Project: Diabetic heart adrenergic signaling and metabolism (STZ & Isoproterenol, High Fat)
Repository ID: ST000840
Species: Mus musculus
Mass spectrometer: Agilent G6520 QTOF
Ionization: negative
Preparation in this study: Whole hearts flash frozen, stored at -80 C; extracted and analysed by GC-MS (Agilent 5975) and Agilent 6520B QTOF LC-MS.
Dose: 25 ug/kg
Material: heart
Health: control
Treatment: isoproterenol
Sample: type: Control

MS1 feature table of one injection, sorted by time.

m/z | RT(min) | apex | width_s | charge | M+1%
829.469 | 9.86 | 1.0e3 | 45 | - | -
410.799 | 9.86 | 9.3e2 | 10 | - | -
186.026 | 9.86 | 9.2e2 | 16 | - | -
346.832 | 9.86 | 7.9e2 | 20 | - | -
412.799 | 9.86 | 7.9e2 | 20 | - | -
200.878 | 9.88 | 2.1e3 | 30 | - | -
161.983 | 9.88 | 2.0e3 | 21 | - | -
133.042 | 9.88 | 1.3e3 | 28 | - | -
819.540 | 9.88 | 1.0e3 | 7 | - | -
251.018 | 9.88 | 9.4e2 | 15 | - | -
364.797 | 9.90 | 1.0e3 | 16 | - | -
253.203 | 9.90 | 7.9e2 | 32 | - | -
928.491 | 9.91 | 9.5e2 | 21 | - | -
298.825 | 9.91 | 8.7e2 | 25 | - | -
177.030 | 9.91 | 8.0e2 | 29 | - | -
198.881 | 9.93 | 2.9e3 | 36 | - | -
153.018 | 9.93 | 2.7e3 | 23 | - | -
832.508 | 9.95 | 1.3e3 | 10 | - | -
210.975 | 9.96 | 1.2e3 | 15 | - | -
306.837 | 9.96 | 1.2e3 | 9 | - | -
233.989 | 9.96 | 1.1e3 | 25 | - | -
819.545 | 9.98 | 1.5e3 | 68 | - | -
314.794 | 9.98 | 1.0e3 | 14 | - | -
256.837 | 10.00 | 3.2e3 | 25 | - | -
806.471 | 10.00 | 1.1e3 | 23 | - | -
248.878 | 10.01 | 8.1e2 | 8 | - | -
258.834 | 10.03 | 2.9e3 | 27 | - | -
188.992 | 10.03 | 2.7e3 | 29 | - | -
806.462 | 10.03 | 1.1e3 | 11 | - | -
326.094 | 10.03 | 9.0e2 | 25 | - | -
316.791 | 10.06 | 1.3e3 | 23 | - | -
190.991 | 10.06 | 1.1e3 | 18 | - | -
890.510 | 10.06 | 9.7e2 | 93 | - | -
260.831 | 10.06 | 9.6e2 | 26 | - | -
132.039 | 10.06 | 9.6e2 | 20 | - | -
152.928 | 10.06 | 8.7e2 | 38 | - | -
195.798 | 10.06 | 8.5e2 | 28 | - | -
113.028 | 10.08 | 3.1e3 | 26 | - | -
628.518 | 10.08 | 1.2e3 | 82 | - | -
132.910 | 10.08 | 1.1e3 | 32 | - | -
751.499 | 10.08 | 9.4e2 | 9 | - | -
765.490 | 10.08 | 8.0e2 | 29 | - | -
110.064 | 10.09 | 1.6e3 | 31 | - | -
137.026 | 10.09 | 1.3e3 | 31 | - | -
833.493 | 10.09 | 1.1e3 | 24 | - | -
114.012 | 10.11 | 2.4e3 | 22 | - | -
357.823 | 10.11 | 1.4e3 | 27 | - | -
252.817 | 10.13 | 9.2e2 | 20 | - | -
873.520 | 10.13 | 7.9e2 | 16 | - | -
635.183 | 10.14 | 1.4e3 | 82 | 1 | 50
271.984 | 10.14 | 1.0e3 | 8 | - | -
250.821 | 10.16 | 1.6e3 | 33 | - | -
519.088 | 10.16 | 9.8e2 | 37 | - | -
872.519 | 10.18 | 2.1e3 | 35 | - | -
248.825 | 10.18 | 1.2e3 | 24 | - | -
761.505 | 10.19 | 2.1e3 | 27 | - | -
832.495 | 10.19 | 1.4e3 | 20 | - | -
847.478 | 10.19 | 1.4e3 | 27 | - | -
345.075 | 10.19 | 1.1e3 | 30 | - | -
844.516 | 10.19 | 8.1e2 | 19 | - | -
235.026 | 10.21 | 3.9e3 | 17 | - | -
818.542 | 10.21 | 2.1e3 | 96 | - | -
181.996 | 10.21 | 2.0e3 | 16 | - | -
751.488 | 10.21 | 1.2e3 | 14 | - | -
764.484 | 10.23 | 3.7e3 | 243 | - | -
360.108 | 10.23 | 1.6e3 | 12 | - | -
154.871 | 10.23 | 1.6e3 | 25 | - | -
833.485 | 10.23 | 9.7e2 | 13 | - | -
860.501 | 10.23 | 8.0e2 | 37 | - | -
155.055 | 10.24 | 3.9e3 | 30 | - | -
421.206 | 10.24 | 2.8e3 | 39 | - | -
794.524 | 10.24 | 1.5e3 | 41 | 1 | 41
703.473 | 10.24 | 1.0e3 | 15 | 1 | 44
726.517 | 10.24 | 8.9e2 | 69 | - | -
442.113 | 10.26 | 1.6e3 | 26 | - | -
198.946 | 10.26 | 1.1e3 | 11 | - | -
791.512 | 10.26 | 1.1e3 | 13 | - | -
355.824 | 10.26 | 1.0e3 | 28 | - | -
256.224 | 10.26 | 9.5e2 | 20 | - | -
345.070 | 10.26 | 9.5e2 | 19 | - | -
806.478 | 10.26 | 8.2e2 | 9 | - | -
325.019 | 10.28 | 1.4e3 | 23 | - | -
209.010 | 10.28 | 9.9e2 | 9 | - | -
823.450 | 10.28 | 7.9e2 | 18 | - | -
247.027 | 10.29 | 3.0e3 | 20 | - | -
928.486 | 10.29 | 2.7e3 | 24 | - | -
125.996 | 10.29 | 1.0e3 | 17 | - | -
878.394 | 10.29 | 9.3e2 | 21 | - | -
912.522 | 10.29 | 9.2e2 | 27 | - | -
210.921 | 10.29 | 8.3e2 | 9 | - | -
637.183 | 10.29 | 8.2e2 | 60 | - | -
985.446 | 10.29 | 8.1e2 | 23 | - | -
991.916 | 10.29 | 7.9e2 | 264 | - | -
822.437 | 10.31 | 1.6e3 | 31 | - | -
215.021 | 10.31 | 1.5e3 | 20 | - | -
135.021 | 10.31 | 1.4e3 | 11 | - | -
367.226 | 10.31 | 1.3e3 | 22 | 1 | 34
229.070 | 10.31 | 1.1e3 | 5 | - | -
265.122 | 10.31 | 1.0e3 | 17 | - | -
562.566 | 10.31 | 1.0e3 | 15 | - | -
441.113 | 10.33 | 4.1e3 | 28 | - | -
749.466 | 10.33 | 1.8e3 | 23 | - | -
208.832 | 10.33 | 1.2e3 | 17 | - | -
122.063 | 10.33 | 1.1e3 | 8 | - | -
336.078 | 10.33 | 9.7e2 | 7 | - | -
649.433 | 10.33 | 8.5e2 | 21 | 1 | 54
746.483 | 10.33 | 8.4e2 | 48 | - | -
257.911 | 10.33 | 8.0e2 | 10 | - | -
232.106 | 10.34 | 2.9e3 | 9 | - | -
208.922 | 10.34 | 2.0e3 | 14 | - | -
443.112 | 10.34 | 1.8e3 | 23 | - | -
187.098 | 10.34 | 1.7e3 | 7 | - | -
272.781 | 10.34 | 1.7e3 | 18 | - | -
444.654 | 10.34 | 1.7e3 | 14 | - | -
986.442 | 10.34 | 1.5e3 | 24 | 1 | 58
442.657 | 10.34 | 1.4e3 | 16 | - | -
885.513 | 10.34 | 1.3e3 | 34 | - | -
232.912 | 10.34 | 1.2e3 | 11 | - | -
249.023 | 10.34 | 1.2e3 | 27 | - | -
446.652 | 10.34 | 1.1e3 | 14 | - | -
324.748 | 10.34 | 1.1e3 | 10 | - | -
558.570 | 10.34 | 9.6e2 | 17 | - | -
150.876 | 10.36 | 3.8e3 | 28 | - | -
701.448 | 10.36 | 3.7e3 | 20 | 1 | 47
820.438 | 10.36 | 3.1e3 | 37 | 1 | 54
258.907 | 10.36 | 2.7e3 | 12 | - | -
326.743 | 10.36 | 1.9e3 | 14 | - | -
929.486 | 10.36 | 1.6e3 | 22 | 1 | 54
312.892 | 10.36 | 1.5e3 | 10 | - | -
210.829 | 10.36 | 1.5e3 | 22 | - | -
502.611 | 10.36 | 1.4e3 | 16 | - | -
274.041 | 10.36 | 1.3e3 | 10 | - | -
848.464 | 10.36 | 1.2e3 | 29 | - | -
386.698 | 10.36 | 1.1e3 | 13 | - | -
217.105 | 10.36 | 1.1e3 | 8 | - | -
504.607 | 10.36 | 1.1e3 | 15 | - | -
160.831 | 10.36 | 1.0e3 | 13 | - | -
878.400 | 10.36 | 9.9e2 | 19 | 1 | 77
212.827 | 10.36 | 9.4e2 | 8 | - | -
96.915 | 10.36 | 8.6e2 | 24 | - | -
1044.400 | 10.36 | 8.0e2 | 22 | 1 | 63
174.072 | 10.36 | 7.9e2 | 13 | - | -
152.873 | 10.38 | 4.0e3 | 24 | - | -
926.486 | 10.38 | 3.6e3 | 25 | 1 | 52
195.032 | 10.38 | 2.2e3 | 12 | - | -
172.947 | 10.38 | 1.7e3 | 29 | - | -
328.740 | 10.38 | 1.6e3 | 18 | - | -
984.442 | 10.38 | 1.6e3 | 21 | - | -
203.006 | 10.38 | 1.4e3 | 6 | - | -
160.051 | 10.38 | 1.3e3 | 8 | - | -
560.569 | 10.38 | 1.1e3 | 17 | - | -
768.515 | 10.38 | 1.1e3 | 42 | - | -
256.221 | 10.38 | 9.6e2 | 14 | - | -
231.119 | 10.38 | 8.1e2 | 8 | - | -
254.020 | 10.39 | 2.6e3 | 7 | - | -
395.083 | 10.39 | 1.9e3 | 12 | - | -
136.883 | 10.39 | 1.7e3 | 36 | - | -
127.034 | 10.39 | 1.6e3 | 10 | - | -
304.082 | 10.39 | 1.4e3 | 9 | - | -
469.080 | 10.39 | 1.4e3 | 19 | - | -
186.101 | 10.41 | 3.0e3 | 6 | - | -
846.458 | 10.41 | 2.0e3 | 129 | - | -
325.014 | 10.41 | 1.0e3 | 9 | - | -
283.055 | 10.41 | 9.2e2 | 11 | - | -
959.939 | 10.43 | 1.5e3 | 194 | - | -
269.965 | 10.43 | 1.2e3 | 6 | - | -
832.515 | 10.43 | 8.0e2 | 26 | - | -
270.960 | 10.44 | 2.6e3 | 23 | - | -
1007.531 | 10.44 | 1.4e3 | 7 | 1 | 56
243.057 | 10.44 | 1.3e3 | 6 | - | -
258.834 | 10.46 | 3.3e3 | 20 | - | -
256.837 | 10.46 | 2.6e3 | 28 | - | -
405.133 | 10.46 | 1.3e3 | 13 | - | -
314.792 | 10.46 | 1.1e3 | 7 | - | -
316.792 | 10.46 | 9.9e2 | 17 | - | -
260.831 | 10.46 | 9.2e2 | 31 | - | -
271.983 | 10.46 | 8.1e2 | 13 | - | -
200.877 | 10.48 | 2.1e3 | 33 | - | -
240.869 | 10.48 | 1.6e3 | 8 | - | -
362.800 | 10.48 | 1.1e3 | 26 | - | -
364.795 | 10.48 | 1.1e3 | 16 | - | -
125.998 | 10.48 | 9.0e2 | 14 | - | -
198.881 | 10.49 | 3.1e3 | 45 | - | -
304.842 | 10.49 | 2.2e3 | 36 | - | -
410.802 | 10.49 | 1.1e3 | 28 | - | -
334.880 | 10.49 | 1.1e3 | 13 | - | -
204.956 | 10.49 | 9.2e2 | 7 | - | -
294.888 | 10.51 | 1.8e3 | 36 | - | -
240.868 | 10.51 | 1.7e3 | 35 | - | -
346.831 | 10.51 | 1.1e3 | 10 | - | -
400.849 | 10.51 | 1.0e3 | 29 | - | -
228.919 | 10.53 | 2.8e3 | 42 | - | -
286.876 | 10.53 | 2.4e3 | 28 | - | -
352.845 | 10.53 | 1.9e3 | 26 | - | -
344.832 | 10.53 | 1.4e3 | 24 | - | -
232.989 | 10.53 | 1.2e3 | 12 | - | -
167.030 | 10.53 | 1.1e3 | 7 | - | -
847.465 | 10.53 | 1.0e3 | 8 | - | -
503.152 | 10.53 | 9.0e2 | 22 | - | -
468.762 | 10.53 | 8.0e2 | 17 | - | -
